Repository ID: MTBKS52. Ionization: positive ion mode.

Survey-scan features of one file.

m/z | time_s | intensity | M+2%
577.552 | 1013 | 4.6e1 | -
567.571 | 1013 | 3.5e1 | -
655.590 | 1013 | 3.2e1 | -
522.499 | 1013 | 3.0e1 | -
535.492 | 1013 | 2.7e1 | -
750.522 | 1013 | 2.6e1 | -
520.488 | 1013 | 2.3e1 | -
111.020 | 1013 | 2.3e1 | -
528.550 | 1013 | 1.7e1 | -
757.673 | 1013 | 1.5e1 | -
637.630 | 1013 | 4.5e1 | -
631.592 | 1013 | 4.2e1 | -
677.672 | 1013 | 3.2e1 | -
706.713 | 1013 | 3.1e1 | -
496.487 | 1013 | 2.0e1 | -
619.441 | 1013 | 1.9e1 | -
335.285 | 1013 | 1.6e1 | -
102.079 | 1013 | 1.5e1 | -
489.337 | 1013 | 1.4e1 | -
623.626 | 1014 | 4.6e1 | -
551.528 | 1014 | 3.4e1 | -
560.525 | 1014 | 3.3e1 | -
708.691 | 1014 | 3.3e1 | -
687.660 | 1014 | 2.5e1 | -
508.488 | 1014 | 2.5e1 | -
593.416 | 1014 | 2.0e1 | -
415.293 | 1014 | 1.9e1 | -
543.463 | 1014 | 1.8e1 | -
661.632 | 1014 | 4.4e1 | -
630.596 | 1014 | 4.3e1 | -
526.531 | 1014 | 3.3e1 | -
217.107 | 1014 | 3.2e1 | -
512.512 | 1014 | 3.1e1 | -
537.515 | 1014 | 2.9e1 | -
170.098 | 1014 | 1.5e1 | -
492.446 | 1014 | 1.5e1 | -
588.546 | 1015 | 4.9e1 | -
656.596 | 1015 | 3.9e1 | -
663.665 | 1015 | 3.3e1 | -
691.654 | 1015 | 3.0e1 | -
526.450 | 1015 | 2.2e1 | -
556.578 | 1015 | 2.0e1 | -
736.718 | 1015 | 2.0e1 | -
112.095 | 1015 | 1.9e1 | -
694.675 | 1015 | 3.8e1 | -
385.297 | 1015 | 3.1e1 | -
535.506 | 1015 | 2.7e1 | -
561.522 | 1015 | 2.6e1 | -
612.546 | 1015 | 2.1e1 | -
616.582 | 1016 | 4.7e1 | -
614.558 | 1016 | 4.6e1 | -
619.597 | 1016 | 4.5e1 | -
551.541 | 1016 | 2.7e1 | -
521.489 | 1016 | 2.0e1 | -
621.616 | 1016 | 5.1e1 | -
595.594 | 1016 | 5.0e1 | -
589.557 | 1016 | 3.5e1 | -
686.649 | 1016 | 3.2e1 | -
534.510 | 1016 | 2.9e1 | -
261.135 | 1016 | 2.1e1 | -
570.615 | 1016 | 2.1e1 | -
664.679 | 1017 | 4.1e1 | -
567.562 | 1017 | 3.8e1 | -
641.580 | 1017 | 3.7e1 | -
393.310 | 1017 | 3.4e1 | -
673.635 | 1017 | 3.1e1 | -
541.549 | 1017 | 1.7e1 | -
664.656 | 1017 | 4.7e1 | -
538.538 | 1017 | 4.5e1 | -
643.591 | 1017 | 3.5e1 | -
549.518 | 1017 | 3.2e1 | -
273.170 | 1017 | 3.0e1 | -
685.636 | 1017 | 2.7e1 | -
359.243 | 1017 | 1.9e1 | -
124.091 | 1017 | 1.5e1 | -
482.390 | 1017 | 1.3e1 | -
555.455 | 1017 | 1.2e1 | -
678.676 | 1018 | 4.9e1 | -
644.606 | 1018 | 4.8e1 | -
631.600 | 1018 | 3.9e1 | -
704.705 | 1018 | 3.9e1 | -
611.622 | 1018 | 3.3e1 | -
716.700 | 1018 | 3.3e1 | -
514.543 | 1018 | 1.7e1 | -
694.482 | 1018 | 1.4e1 | -
455.427 | 1018 | 1.3e1 | -
635.624 | 1018 | 4.8e1 | -
633.601 | 1018 | 4.1e1 | -
659.621 | 1018 | 3.6e1 | -
587.521 | 1018 | 3.1e1 | -
393.300 | 1018 | 3.1e1 | -
600.554 | 1018 | 2.6e1 | -
103.960 | 1018 | 2.4e1 | -
558.505 | 1018 | 2.4e1 | -
703.675 | 1018 | 2.3e1 | -
701.681 | 1018 | 1.8e1 | -
514.529 | 1018 | 1.7e1 | -
688.685 | 1019 | 3.3e1 | -
756.707 | 1019 | 1.7e1 | -
715.209 | 1019 | 1.1e1 | -
